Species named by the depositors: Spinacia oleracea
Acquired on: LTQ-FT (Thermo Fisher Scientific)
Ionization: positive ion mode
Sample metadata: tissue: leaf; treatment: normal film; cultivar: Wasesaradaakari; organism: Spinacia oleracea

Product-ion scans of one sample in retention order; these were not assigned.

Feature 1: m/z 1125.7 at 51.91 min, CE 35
M/Z:
995.6 996.5 1038.7 1039.6 1066.5 1067.6 1068.6 1097.5 1106.7 1107.6
abundance:
4 7 3 5 50 100 4 4 10 26

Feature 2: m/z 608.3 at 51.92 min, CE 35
M/Z:
395.3 547.3 548.3 549.4 575.2 576.2 579.3
abundance:
3 100 40 3 6 2 3

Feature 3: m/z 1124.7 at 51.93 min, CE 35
M/Z:
864.4 995.5 1038.6 1065.6 1066.5 1067.5 1096.5 1105.7 1106.6 1107.7
abundance:
4 10 7 28 100 10 4 7 26 3

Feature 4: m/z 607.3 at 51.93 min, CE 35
M/Z:
395.2 473.2 547.3 548.2 575.2 579.3
abundance:
3 2 100 18 6 3

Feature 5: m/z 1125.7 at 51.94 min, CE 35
M/Z:
865.5 995.5 996.5 1039.5 1066.0 1066.7 1067.6 1068.7 1106.5 1107.5
abundance:
4 7 8 8 15 78 100 5 16 31

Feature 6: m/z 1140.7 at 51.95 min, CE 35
M/Z:
1010.5 1011.6 1053.6 1054.6 1081.6 1082.5 1083.5 1111.5 1121.5 1122.5
abundance:
5 4 4 5 97 100 4 3 37 40

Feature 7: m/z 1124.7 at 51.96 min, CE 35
M/Z:
863.4 864.4 994.5 995.5 1038.6 1065.6 1066.5 1067.5 1105.5 1106.5
abundance:
3 4 5 8 6 51 100 6 11 24

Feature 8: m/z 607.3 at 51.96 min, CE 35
M/Z:
395.2 547.3 548.3 575.2 579.3
abundance:
4 100 17 6 3

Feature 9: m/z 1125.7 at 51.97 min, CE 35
M/Z:
865.5 950.5 995.6 996.5 1039.6 1066.5 1067.6 1068.6 1097.4 1107.5
abundance:
3 2 2 8 5 17 100 5 3 29

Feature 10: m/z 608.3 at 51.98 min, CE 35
M/Z:
395.2 547.3 548.3 549.4 575.2 576.3 579.3
abundance:
5 100 35 3 6 2 3

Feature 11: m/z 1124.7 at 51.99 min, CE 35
M/Z:
864.4 995.5 1038.5 1062.7 1065.6 1066.6 1067.5 1096.5 1105.6 1106.5
abundance:
3 9 7 3 18 100 9 4 3 28

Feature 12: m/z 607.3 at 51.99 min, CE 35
M/Z:
395.2 547.3 548.3 575.2 579.3
abundance:
5 100 17 6 2

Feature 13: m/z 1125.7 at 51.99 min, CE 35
M/Z:
864.5 995.6 996.5 1038.6 1039.6 1066.5 1067.5 1068.7 1106.7 1107.6
abundance:
4 5 8 4 6 74 100 5 16 24

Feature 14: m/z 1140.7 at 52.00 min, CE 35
M/Z:
1010.5 1011.6 1054.6 1081.7 1082.6 1083.6 1112.7 1121.5 1122.5 1123.5
abundance:
3 6 5 56 100 5 3 13 43 3

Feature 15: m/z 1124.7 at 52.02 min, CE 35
M/Z:
863.4 864.5 994.5 995.5 1038.6 1065.7 1066.6 1067.6 1105.6 1106.6
abundance:
4 4 8 10 8 100 99 5 18 31

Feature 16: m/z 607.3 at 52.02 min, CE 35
M/Z:
395.3 473.2 547.3 548.3 575.2 579.3
abundance:
5 2 100 17 6 2

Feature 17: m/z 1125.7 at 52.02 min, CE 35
M/Z:
864.5 995.6 996.6 1038.4 1039.5 1066.1 1066.7 1067.6 1106.6 1107.6
abundance:
4 8 7 5 6 19 81 100 22 26

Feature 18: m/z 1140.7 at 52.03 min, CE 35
M/Z:
1010.5 1011.6 1053.6 1054.5 1081.7 1082.6 1083.6 1112.4 1121.7 1122.6
abundance:
5 5 3 6 87 100 6 4 27 42

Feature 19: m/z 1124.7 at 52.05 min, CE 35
M/Z:
994.4 995.5 1037.6 1038.6 1065.5 1066.5 1067.6 1096.6 1105.5 1106.6
abundance:
5 9 4 6 60 100 5 4 13 27

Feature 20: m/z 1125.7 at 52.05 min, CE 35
M/Z:
995.6 996.6 1039.7 1063.5 1066.0 1066.8 1067.6 1068.6 1106.7 1107.6
abundance:
3 7 5 4 9 31 100 6 6 32

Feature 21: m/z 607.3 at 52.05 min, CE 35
M/Z:
395.2 547.3 548.2 575.3 579.2
abundance:
6 100 18 6 3

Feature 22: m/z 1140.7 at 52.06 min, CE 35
M/Z:
1010.5 1011.6 1053.6 1054.6 1081.6 1082.5 1083.5 1112.6 1121.6 1122.6
abundance:
4 4 4 5 68 100 5 3 20 42

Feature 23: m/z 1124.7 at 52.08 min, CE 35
M/Z:
864.4 994.6 995.5 1038.6 1065.6 1066.6 1067.6 1096.6 1105.6 1106.6
abundance:
4 5 9 6 50 100 7 4 9 29

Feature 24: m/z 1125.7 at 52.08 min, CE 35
M/Z:
995.5 996.5 1038.6 1039.6 1066.0 1066.7 1067.6 1068.6 1106.5 1107.6
abundance:
7 9 5 7 18 80 100 5 19 27

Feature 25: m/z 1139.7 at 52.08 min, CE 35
M/Z:
1010.5 1053.4 1081.5 1082.5 1111.6 1121.5 1122.7
abundance:
5 4 100 7 3 38 3

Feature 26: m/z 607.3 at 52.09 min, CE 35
M/Z:
395.1 547.2 548.3 575.2 579.3
abundance:
6 100 18 5 3

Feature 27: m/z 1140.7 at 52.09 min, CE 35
M/Z:
1010.4 1011.5 1054.6 1081.6 1082.6 1083.5 1112.5 1121.5 1122.5 1123.5
abundance:
3 5 5 57 100 8 3 15 45 3

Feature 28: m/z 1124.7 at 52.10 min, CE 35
M/Z:
864.5 994.6 995.5 1038.6 1065.6 1066.5 1067.6 1096.6 1105.8 1106.6
abundance:
3 4 8 7 33 100 6 4 9 23

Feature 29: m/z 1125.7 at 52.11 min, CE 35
M/Z:
864.5 995.6 996.6 1038.7 1039.7 1065.9 1066.6 1067.6 1106.6 1107.6
abundance:
4 9 6 5 5 15 100 85 27 24

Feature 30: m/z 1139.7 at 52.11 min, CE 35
M/Z:
1010.4 1053.5 1081.5 1082.5 1121.5 1122.7
abundance:
5 6 100 10 35 4
